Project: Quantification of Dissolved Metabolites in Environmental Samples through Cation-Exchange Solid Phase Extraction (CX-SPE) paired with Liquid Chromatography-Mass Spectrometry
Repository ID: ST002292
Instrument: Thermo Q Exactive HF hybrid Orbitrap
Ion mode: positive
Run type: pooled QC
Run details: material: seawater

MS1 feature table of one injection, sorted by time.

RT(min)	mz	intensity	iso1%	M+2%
7.44	146.060	3.1e4	-	-
7.44	158.118	2.8e4	-	-
7.44	67.030	2.4e4	-	-
7.44	194.129	2.0e4	-	-
7.44	506.040	1.8e4	-	-
7.44	564.258	1.7e4	-	-
7.45	216.095	3.1e4	-	-
7.45	212.258	2.3e4	-	-
7.45	222.113	1.8e4	-	-
7.45	160.108	1.7e4	-	-
7.47	140.143	1.7e4	-	-
7.48	187.127	9.9e4	-	-
7.48	613.245	3.3e4	-	-
7.48	335.158	2.8e4	-	-
7.48	422.202	2.7e4	-	-
7.48	154.050	2.6e4	-	-
7.48	208.170	2.5e4	-	-
7.48	113.060	2.5e4	-	-
7.48	235.074	2.0e4	-	-
7.48	240.142	2.0e4	-	-
7.48	512.504	1.9e4	-	-
7.48	135.067	1.8e4	-	-
7.48	137.071	1.8e4	-	-
7.50	189.074	4.3e4	-	-
7.50	135.011	1.6e4	-	-
7.51	159.092	2.6e4	-	-
7.51	153.066	2.0e4	-	-
7.51	198.186	1.9e4	-	-
7.51	168.065	1.6e4	-	-
7.53	166.975	7.0e4	-	-
7.53	550.709	4.6e4	-	-
7.53	368.600	2.8e4	-	-
7.53	140.959	2.4e4	-	-
7.53	184.169	1.7e4	-	-
7.53	218.936	1.6e4	-	-
7.54	503.124	9.5e4	-	-
7.54	391.190	3.9e4	-	-
7.54	142.080	3.5e4	-	-
7.54	163.050	2.8e4	-	-
7.54	657.255	2.5e4	-	-
7.54	78.956	2.5e4	-	-
7.54	226.108	2.4e4	-	-
7.54	245.150	2.1e4	-	-
7.54	181.191	2.1e4	-	-
7.54	247.166	2.0e4	-	-
7.54	164.093	1.9e4	-	-
7.54	349.994	1.9e4	-	-
7.54	452.321	1.6e4	-	-
7.56	105.045	9.9e4	-	-
7.56	214.126	3.7e4	-	-
7.56	680.994	2.8e4	-	-
7.57	227.139	4.6e4	-	-
7.57	294.032	4.2e4	-	-
7.57	382.201	4.0e4	-	-
7.57	181.647	3.8e4	-	-
7.57	369.101	2.9e4	-	-
7.57	466.990	2.9e4	-	-
7.57	90.916	2.7e4	-	-
7.57	336.147	2.7e4	-	-
7.57	381.110	2.6e4	-	-
7.57	140.986	2.4e4	-	-
7.57	372.961	2.4e4	-	-
7.57	280.121	2.2e4	-	-
7.57	141.102	2.1e4	-	-
7.59	656.253	7.4e4	-	-
7.59	115.948	5.7e4	-	-
7.59	489.045	4.9e4	-	-
7.59	475.143	4.7e4	-	-
7.59	256.059	4.6e4	-	-
7.59	252.048	4.6e4	-	-
7.59	180.379	3.6e4	-	-
7.59	104.968	3.2e4	-	-
7.59	504.124	3.1e4	-	-
7.59	140.118	2.1e4	-	-
7.59	195.113	2.1e4	-	-
7.59	67.030	1.7e4	-	-
7.61	119.992	9.5e4	-	-
7.61	177.033	6.7e4	-	-
7.61	505.120	4.5e4	-	-
7.61	245.079	3.2e4	-	-
7.61	398.125	3.2e4	-	-
7.61	150.112	3.2e4	-	-
7.61	136.994	3.1e4	-	-
7.61	279.159	2.8e4	-	-
7.61	114.055	2.5e4	-	-
7.61	124.039	2.4e4	-	-
7.61	453.190	2.2e4	-	-
7.61	106.948	2.1e4	-	-
7.61	155.081	2.0e4	-	-
7.61	135.044	2.0e4	-	-
7.61	399.972	1.7e4	-	-
7.61	302.138	1.5e4	-	-
7.62	282.030	7.8e4	-	-
7.62	461.139	6.7e4	-	-
7.62	578.274	6.6e4	36	-
7.62	100.937	5.8e4	-	-
7.62	266.123	5.6e4	-	-
7.62	474.144	4.6e4	42	-
7.62	385.197	3.8e4	-	-
7.62	141.113	2.9e4	-	-
7.62	180.831	2.8e4	-	-
7.62	399.347	2.7e4	-	-
7.62	208.170	2.7e4	-	-
7.62	352.047	2.4e4	-	-
7.62	144.927	2.4e4	-	-
7.62	215.088	2.3e4	-	-
7.62	128.071	2.1e4	-	-
7.62	202.993	2.1e4	-	-
7.62	416.214	2.0e4	-	-
7.62	226.211	2.0e4	-	-
7.62	98.091	2.0e4	-	-
7.62	522.248	2.0e4	-	-
7.62	161.096	1.9e4	-	-
7.62	156.102	1.7e4	-	-
7.62	479.147	1.6e4	-	-
7.64	237.058	4.2e4	-	-
7.64	133.064	4.0e4	-	-
7.64	150.965	3.8e4	-	-
7.64	467.147	3.2e4	-	-
7.64	163.001	3.0e4	-	-
7.64	406.203	2.8e4	-	-
7.64	401.207	1.8e4	-	-
7.64	137.082	1.6e4	-	-
7.64	280.983	1.5e4	-	-
7.65	165.988	7.1e4	-	-
7.65	136.022	5.1e4	-	-
7.65	119.083	4.2e4	-	-
7.65	89.108	2.3e4	-	-
7.65	173.092	2.2e4	-	-
7.65	148.112	2.2e4	-	-
7.65	179.118	2.1e4	-	-
7.67	179.035	4.4e4	-	-
7.67	336.180	2.6e4	-	-
7.67	540.534	2.3e4	-	-
7.67	98.097	2.2e4	-	-
7.67	579.688	2.2e4	-	-
7.68	85.029	4.2e4	-	-
7.68	222.113	2.6e4	-	-
7.68	149.060	2.1e4	-	-
7.68	160.108	2.0e4	-	-
7.68	120.093	2.0e4	-	-
7.68	370.233	1.8e4	-	-
7.68	371.229	1.6e4	-	-
7.70	141.066	4.4e4	-	-
7.70	312.041	2.4e4	-	-
7.70	406.056	2.1e4	-	-
7.70	324.077	1.4e4	-	-
7.72	512.504	3.5e4	-	-
7.72	139.098	2.8e4	-	-
7.72	392.671	2.5e4	-	-
7.73	123.103	7.2e4	-	-
7.73	396.168	4.2e4	-	-
7.73	62.073	1.6e4	-	-
7.75	220.133	2.4e4	-	-
7.75	167.082	2.2e4	-	-
7.75	390.575	2.0e4	-	-
7.75	421.048	1.6e4	-	-
7.76	550.073	1.9e4	-	-
7.78	206.128	2.7e4	-	-
7.78	280.984	2.2e4	-	-
7.78	114.055	1.7e4	-	-
7.80	439.891	3.3e4	-	-
7.80	650.979	3.1e4	-	-
7.80	126.086	2.5e4	-	-
7.80	437.893	2.5e4	-	-
7.80	162.020	2.4e4	-	-
7.80	211.933	2.1e4	-	-
7.80	153.102	2.1e4	-	-
7.80	113.046	2.1e4	-	-
7.80	243.134	2.0e4	-	-
7.80	317.171	1.9e4	-	-
7.80	397.398	1.9e4	-	-
7.80	410.374	1.4e4	-	-
7.81	523.232	2.0e4	-	-
7.81	280.121	2.0e4	-	-
7.81	98.097	1.5e4	-	-
7.81	141.102	1.4e4	-	-
7.83	335.985	9.8e4	-	-
7.83	549.071	7.8e4	-	-
7.83	497.118	2.9e4	-	-
7.83	198.149	2.4e4	-	-
7.83	313.143	2.2e4	-	-
7.83	93.034	2.1e4	-	-
7.83	68.050	2.0e4	-	-
7.84	219.047	1.9e4	-	-
7.84	67.030	1.8e4	-	-
7.84	164.045	1.6e4	-	-
7.86	121.040	9.8e4	-	-
7.86	496.119	3.1e4	-	-
7.86	112.040	2.4e4	-	-
7.86	207.124	2.1e4	-	-
7.86	212.164	1.7e4	-	-
7.86	124.039	1.5e4	-	-
7.87	231.134	1.0e5	-	-
7.87	547.073	7.8e4	55	-
7.87	411.260	2.1e4	-	-
7.87	125.038	1.9e4	-	-
7.87	96.058	1.8e4	-	-
7.87	244.118	1.8e4	-	-
7.87	202.108	1.6e4	-	-
